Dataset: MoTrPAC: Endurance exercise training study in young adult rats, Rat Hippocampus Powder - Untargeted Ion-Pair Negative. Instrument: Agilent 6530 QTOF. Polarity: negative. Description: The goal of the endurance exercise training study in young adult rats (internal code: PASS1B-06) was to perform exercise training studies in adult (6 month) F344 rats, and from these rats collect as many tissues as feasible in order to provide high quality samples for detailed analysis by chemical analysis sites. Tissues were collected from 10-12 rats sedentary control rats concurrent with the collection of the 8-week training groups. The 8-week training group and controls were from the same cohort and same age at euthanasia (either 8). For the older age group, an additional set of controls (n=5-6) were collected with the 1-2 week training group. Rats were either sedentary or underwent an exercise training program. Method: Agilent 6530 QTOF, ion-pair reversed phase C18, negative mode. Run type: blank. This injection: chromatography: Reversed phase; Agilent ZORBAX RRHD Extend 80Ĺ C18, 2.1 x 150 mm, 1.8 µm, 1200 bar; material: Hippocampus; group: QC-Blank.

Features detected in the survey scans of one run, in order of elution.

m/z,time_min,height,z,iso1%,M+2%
820.516,15.29,1.5e3,-,-,-
834.532,15.29,1.2e3,1,36,-
772.552,15.29,1.1e3,-,-,-
530.304,15.29,1.0e3,-,-,-
1194.442,15.29,7.0e2,-,-,-
677.270,15.29,6.9e2,-,-,-
540.331,15.31,2.0e3,-,-,-
227.202,15.31,2.0e3,-,-,-
1134.655,15.31,1.9e3,1,71,-
806.501,15.31,1.8e3,1,51,-
803.328,15.31,1.5e3,-,-,-
309.204,15.31,1.4e3,-,-,-
894.258,15.31,1.3e3,-,-,-
891.281,15.31,1.1e3,-,-,-
800.355,15.31,1.0e3,-,-,-
888.306,15.31,9.7e2,-,-,-
979.233,15.31,8.7e2,-,-,-
982.440,15.31,7.7e2,-,-,-
1004.337,15.31,7.4e2,-,-,-
1052.397,15.31,6.6e2,-,-,-
891.477,15.32,1.1e3,1,53,-
989.465,15.32,1.0e3,-,-,-
1024.490,15.32,9.2e2,-,-,-
811.481,15.32,7.5e2,-,-,-
397.153,15.32,7.5e2,-,-,-
467.285,15.32,6.8e2,-,-,-
1108.463,15.36,9.5e2,1,85,-
1193.441,15.36,9.2e2,-,-,-
381.245,15.36,9.0e2,-,-,-
1159.424,15.36,9.0e2,-,-,-
491.331,15.36,7.9e2,-,-,-
885.332,15.36,6.8e2,-,-,-
1023.486,15.37,1.9e3,-,-,-
321.211,15.37,1.0e3,-,-,-
967.421,15.37,8.4e2,-,-,-
495.334,15.37,7.9e2,-,-,-
981.439,15.39,1.1e3,-,-,-
537.417,15.39,8.6e2,-,-,-
821.520,15.39,7.4e2,-,-,-
563.270,15.39,6.9e2,-,-,-
869.570,15.39,6.5e2,-,-,-
905.493,15.39,6.5e2,-,-,-
662.366,15.41,1.9e3,1,38,-
478.296,15.41,1.5e3,-,-,-
1160.426,15.41,6.7e2,-,-,-
1178.179,15.42,1.9e3,1,57,-
468.281,15.42,8.5e2,-,-,-
554.300,15.44,1.5e3,-,-,-
63.994,15.44,1.0e3,-,-,-
748.551,15.44,1.0e3,-,-,-
506.324,15.44,8.3e2,-,-,-
750.317,15.44,8.1e2,-,-,-
540.474,15.44,7.7e2,-,-,-
846.533,15.44,6.5e2,-,-,-
543.450,15.46,1.8e3,1,46,-
484.276,15.46,9.3e2,-,-,-
377.190,15.46,7.6e2,-,-,-
576.374,15.46,6.6e2,-,-,-
253.218,15.47,1.8e3,-,-,-
665.341,15.47,1.8e3,-,-,-
559.441,15.47,8.0e2,-,-,-
1151.903,15.47,7.1e2,-,-,-
566.342,15.47,6.6e2,-,-,-
491.324,15.49,1.1e3,-,-,-
420.197,15.49,1.1e3,-,-,-
444.308,15.49,8.5e2,-,-,-
417.223,15.49,7.8e2,-,-,-
338.195,15.51,1.7e3,-,-,-
568.353,15.51,1.2e3,-,-,-
457.401,15.51,9.4e2,-,-,-
743.815,15.51,6.7e2,-,-,-
335.221,15.52,1.4e3,-,-,-
480.925,15.54,8.0e2,-,-,-
424.391,15.54,6.8e2,-,-,-
643.239,15.56,2.0e3,-,-,-
728.216,15.56,2.0e3,-,-,-
112.986,15.56,2.0e3,-,-,-
983.140,15.56,1.6e3,-,-,-
388.211,15.56,1.4e3,-,-,-
813.194,15.56,1.3e3,-,-,-
898.169,15.56,1.3e3,-,-,-
555.293,15.56,1.2e3,-,-,-
1068.126,15.56,1.1e3,-,-,-
341.316,15.56,8.6e2,-,-,-
826.019,15.56,7.8e2,-,-,-
385.238,15.57,1.1e3,-,-,-
1153.101,15.57,1.0e3,-,-,-
1083.730,15.57,7.7e2,-,-,-
520.313,15.59,1.2e3,-,-,-
529.432,15.59,1.1e3,-,-,-
538.355,15.59,1.0e3,-,-,-
981.956,15.61,1.0e3,-,-,-
457.316,15.61,9.9e2,-,-,-
561.359,15.61,9.2e2,-,-,-
568.360,15.62,1.2e3,-,-,-
524.299,15.62,1.2e3,-,-,-
1160.943,15.62,1.0e3,-,-,-
720.985,15.62,9.1e2,-,-,-
653.857,15.62,7.1e2,-,-,-
1151.912,15.64,1.0e3,-,-,-
241.220,15.64,1.0e3,-,-,-
812.002,15.64,9.9e2,-,-,-
1003.998,15.64,9.6e2,-,-,-
1138.672,15.64,7.8e2,-,-,-
571.338,15.66,2.0e3,-,-,-
446.213,15.66,1.5e3,-,-,-
910.994,15.66,1.4e3,-,-,-
464.288,15.66,1.2e3,-,-,-
954.045,15.66,8.3e2,-,-,-
576.375,15.66,7.9e2,-,-,-
804.641,15.66,6.8e2,-,-,-
733.613,15.66,6.7e2,-,-,-
443.240,15.66,6.7e2,-,-,-
449.188,15.67,9.7e2,-,-,-
528.217,15.67,7.8e2,-,-,-
807.626,15.67,6.5e2,-,-,-
494.329,15.69,1.4e3,-,-,-
328.199,15.69,1.1e3,-,-,-
869.064,15.69,9.9e2,-,-,-
339.301,15.69,8.0e2,-,-,-
677.997,15.69,7.7e2,-,-,-
399.325,15.69,7.0e2,-,-,-
969.723,15.69,7.0e2,-,-,-
346.298,15.69,6.6e2,-,-,-
352.245,15.71,9.1e2,-,-,-
568.355,15.71,8.9e2,-,-,-
706.547,15.71,6.8e2,-,-,-
468.285,15.74,8.4e2,-,-,-
741.042,15.76,1.0e3,-,-,-
638.986,15.76,6.9e2,-,-,-
761.588,15.76,6.8e2,-,-,-
544.340,15.77,1.5e3,-,-,-
628.318,15.77,1.0e3,-,-,-
540.369,15.77,9.6e2,-,-,-
743.812,15.77,8.8e2,-,-,-
540.365,15.79,1.4e3,-,-,-
913.768,15.79,1.0e3,-,-,-
586.358,15.79,9.1e2,-,-,-
650.882,15.79,8.5e2,-,-,-
906.011,15.81,1.3e3,-,-,-
1173.954,15.81,1.1e3,-,-,-
495.330,15.81,7.3e2,-,-,-
884.612,15.81,6.7e2,-,-,-
736.057,15.82,1.4e3,-,-,-
1066.933,15.82,1.2e3,-,-,-
559.956,15.82,9.3e2,-,-,-
919.023,15.84,1.2e3,-,-,-
1088.976,15.84,1.1e3,1,91,-
807.610,15.84,8.9e2,-,-,-
618.301,15.84,8.3e2,-,-,-
390.309,15.85,1.6e3,-,-,-
569.357,15.85,1.3e3,-,-,-
1168.700,15.85,1.3e3,-,-,-
548.341,15.85,8.0e2,-,-,-
869.275,15.85,6.9e2,-,-,-
328.198,15.87,9.5e2,-,-,-
729.637,15.87,8.0e2,-,-,-
714.788,15.87,7.0e2,-,-,-
1080.949,15.89,1.2e3,-,-,-
920.030,15.89,1.2e3,-,-,-
1165.927,15.89,1.1e3,-,-,-
489.365,15.89,8.3e2,-,-,-
638.984,15.89,7.6e2,-,-,-
1124.207,15.90,2.0e3,-,-,-
834.044,15.90,1.0e3,-,-,-
568.317,15.90,9.5e2,-,-,-
601.942,15.90,8.3e2,-,-,-
283.267,15.90,7.5e2,-,-,-
1167.696,15.92,1.4e3,-,-,-
593.476,15.92,1.1e3,-,-,-
346.296,15.92,8.3e2,-,-,-
545.279,15.92,8.1e2,-,-,-
392.973,15.92,7.8e2,-,-,-
982.017,15.92,7.1e2,-,-,-
912.764,15.94,1.1e3,-,-,-
382.129,15.94,6.7e2,-,-,-
495.300,15.95,1.4e3,-,-,-
130.944,15.95,1.2e3,-,-,-
1005.006,15.95,1.1e3,-,-,-
562.360,15.97,1.9e3,1,37,-
990.990,15.97,1.3e3,-,-,-
915.095,15.97,8.7e2,-,-,-
1054.699,15.97,8.2e2,-,-,-
559.952,15.97,7.4e2,-,-,-
656.470,15.99,9.4e2,-,-,-
511.016,15.99,8.6e2,-,-,-
718.432,15.99,7.3e2,1,58,-
1180.192,16.00,1.5e3,1,54,-
480.311,16.00,8.5e2,-,-,-
667.355,16.00,8.4e2,-,-,-
742.810,16.00,8.4e2,-,-,-
765.562,16.00,8.0e2,-,-,-
1010.239,16.02,2.0e3,1,43,-
755.305,16.02,1.8e3,-,-,-
1081.947,16.02,6.8e2,-,-,-
501.244,16.04,1.9e3,1,40,-
585.528,16.04,1.9e3,-,-,-
507.191,16.04,1.5e3,-,-,-
1095.216,16.04,1.5e3,1,43,-
923.864,16.04,1.2e3,1,60,-
